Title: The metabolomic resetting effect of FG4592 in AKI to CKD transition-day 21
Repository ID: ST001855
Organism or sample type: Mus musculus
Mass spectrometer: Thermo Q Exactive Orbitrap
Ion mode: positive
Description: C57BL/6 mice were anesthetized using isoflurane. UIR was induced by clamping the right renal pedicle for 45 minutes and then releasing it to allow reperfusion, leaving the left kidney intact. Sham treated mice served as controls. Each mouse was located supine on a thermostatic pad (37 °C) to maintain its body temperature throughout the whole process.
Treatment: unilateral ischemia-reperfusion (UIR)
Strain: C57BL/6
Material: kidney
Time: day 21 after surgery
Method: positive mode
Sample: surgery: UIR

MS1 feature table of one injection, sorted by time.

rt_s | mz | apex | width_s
621 | 151.1 | 4.6e5 | 15
621 | 504.3 | 4.3e5 | 6
621 | 119.1 | 3.2e5 | 56
621 | 211.1 | 1.6e5 | 14
623 | 194.1 | 7.2e5 | 37
623 | 153.0 | 2.8e5 | 289
623 | 172.1 | 2.5e5 | 24
623 | 223.2 | 1.7e5 | 6
624 | 190.0 | 2.6e6 | 14
624 | 101.1 | 5.9e5 | 14
624 | 193.1 | 3.4e5 | 7
624 | 187.1 | 3.1e5 | 18
624 | 174.1 | 2.5e5 | 8
624 | 256.3 | 2.5e5 | 30
624 | 228.2 | 1.5e5 | 6
626 | 141.1 | 4.1e5 | 17
626 | 168.1 | 1.7e5 | 26
627 | 132.1 | 2.2e6 | 8
627 | 228.2 | 1.6e5 | 9
629 | 315.1 | 1.8e6 | 5
629 | 232.2 | 6.4e5 | 8
629 | 140.1 | 5.7e5 | 52
629 | 332.2 | 4.9e5 | 5
629 | 310.2 | 4.9e5 | 5
629 | 117.1 | 2.5e5 | 18
631 | 113.0 | 1.5e6 | 73
631 | 199.2 | 7.2e5 | 38
631 | 151.1 | 4.1e5 | 5
631 | 167.1 | 3.1e5 | 216
631 | 169.1 | 2.3e5 | 21
631 | 179.1 | 2.3e5 | 8
632 | 128.1 | 7.9e5 | 27
632 | 256.3 | 3.7e5 | 8
632 | 174.1 | 3.0e5 | 8
632 | 110.5 | 2.8e5 | 6
632 | 191.1 | 2.4e5 | 9
632 | 159.1 | 1.7e5 | 14
632 | 153.1 | 1.6e5 | 14
634 | 137.0 | 2.1e6 | 15
634 | 123.1 | 1.2e6 | 21
